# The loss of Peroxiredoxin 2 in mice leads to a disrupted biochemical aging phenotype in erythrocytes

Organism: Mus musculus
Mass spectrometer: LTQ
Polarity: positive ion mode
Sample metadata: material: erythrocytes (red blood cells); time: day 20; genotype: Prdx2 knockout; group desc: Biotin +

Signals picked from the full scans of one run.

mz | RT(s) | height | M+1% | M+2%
254.1 | 305 | 1.2e5 | - | -
217.1 | 305 | 7.4e4 | - | -
291.2 | 305 | 7.3e4 | - | -
286.1 | 305 | 6.1e4 | - | -
454.0 | 305 | 6.7e4 | - | -
431.9 | 306 | 4.7e6 | 23 | 5
437.2 | 306 | 7.4e5 | 30 | 8
845.7 | 306 | 4.2e5 | 32 | -
474.0 | 306 | 3.7e5 | 28 | 8
149.2 | 306 | 7.1e4 | - | -
850.9 | 306 | 2.7e5 | 47 | 13
446.1 | 306 | 1.8e5 | 23 | -
460.2 | 306 | 6.5e4 | - | -
400.4 | 306 | 7.0e5 | 30 | 7
239.2 | 306 | 7.9e4 | - | -
234.1 | 306 | 7.8e4 | - | -
416.2 | 307 | 1.0e5 | - | -
330.1 | 307 | 7.0e4 | - | -
417.2 | 307 | 3.9e5 | - | -
426.4 | 307 | 3.7e5 | 26 | -
418.2 | 307 | 2.2e5 | - | -
422.3 | 307 | 8.4e4 | - | -
421.2 | 307 | 8.3e4 | - | -
130.2 | 307 | 8.1e4 | - | -
423.3 | 307 | 7.2e4 | - | -
440.4 | 307 | 6.5e4 | - | -
430.4 | 308 | 6.2e4 | - | -
262.0 | 308 | 3.2e6 | 15 | 2
245.1 | 308 | 1.2e6 | - | -
267.2 | 308 | 7.9e5 | 16 | -
510.9 | 308 | 1.3e5 | - | -
510.4 | 308 | 1.2e5 | - | -
511.8 | 308 | 7.5e4 | 34 | -
362.1 | 309 | 1.1e5 | 36 | -
244.2 | 309 | 9.2e4 | - | -
216.1 | 309 | 8.2e4 | - | -
367.3 | 309 | 7.1e4 | - | -
306.1 | 309 | 6.2e4 | - | -
428.4 | 309 | 1.9e5 | 26 | -
403.8 | 309 | 1.4e5 | 29 | -
387.2 | 309 | 9.4e4 | - | -
409.3 | 309 | 7.7e4 | - | -
277.2 | 310 | 4.7e5 | - | -
435.8 | 310 | 7.3e4 | - | -
700.9 | 310 | 7.2e4 | 72 | -
276.3 | 310 | 6.5e4 | - | -
246.0 | 310 | 3.8e6 | 15 | 2
277.9 | 310 | 2.2e6 | 15 | 3
229.2 | 310 | 1.2e6 | 15 | -
283.2 | 310 | 1.2e6 | 14 | 4
228.5 | 310 | 3.8e5 | - | -
251.2 | 310 | 3.3e5 | 17 | -
260.1 | 310 | 6.6e4 | - | -
292.2 | 310 | 6.2e4 | - | -
762.4 | 311 | 2.4e5 | - | -
398.2 | 311 | 6.7e4 | - | -
354.2 | 311 | 1.4e7 | 15 | 3
359.3 | 311 | 5.1e6 | 18 | 3
336.9 | 311 | 6.5e5 | 18 | 4
472.3 | 311 | 6.2e4 | - | -
384.2 | 311 | 2.3e5 | 28 | -
732.3 | 311 | 1.6e5 | 51 | -
389.3 | 311 | 1.6e5 | - | -
324.4 | 312 | 2.2e7 | 22 | 3
323.6 | 312 | 2.8e6 | - | -
346.3 | 312 | 2.8e6 | 22 | 4
647.1 | 312 | 1.3e6 | 44 | -
669.3 | 312 | 1.0e6 | 50 | 18
441.3 | 312 | 4.9e5 | 28 | -
345.4 | 312 | 2.8e5 | - | -
763.3 | 312 | 1.7e5 | - | -
417.3 | 312 | 1.7e5 | - | -
765.2 | 312 | 1.3e5 | - | -
375.3 | 312 | 1.3e5 | - | -
776.4 | 312 | 6.4e4 | - | -
378.4 | 312 | 5.8e4 | - | -
668.6 | 312 | 5.7e5 | - | -
646.3 | 312 | 5.2e5 | - | -
322.5 | 312 | 2.6e5 | - | -
376.2 | 312 | 1.2e5 | - | -
741.2 | 312 | 9.7e4 | - | -
740.0 | 312 | 8.4e4 | - | -
321.3 | 312 | 7.4e4 | - | -
667.4 | 312 | 5.8e4 | - | -
746.3 | 313 | 9.8e5 | 43 | 18
383.3 | 313 | 1.0e5 | - | -
779.0 | 313 | 8.2e4 | 56 | -
320.4 | 313 | 6.8e4 | - | -
768.3 | 313 | 7.0e4 | 72 | -
435.4 | 313 | 1.2e5 | 35 | -
413.2 | 313 | 9.5e4 | - | -
834.8 | 313 | 8.3e4 | - | -
276.2 | 313 | 6.0e4 | - | -
278.1 | 314 | 8.3e4 | - | -
760.4 | 314 | 1.3e5 | 50 | -
358.2 | 314 | 7.7e4 | - | -
260.1 | 314 | 2.3e5 | 26 | -
367.3 | 314 | 1.5e5 | - | -
297.3 | 314 | 1.2e5 | 21 | -
412.1 | 314 | 1.1e5 | - | -
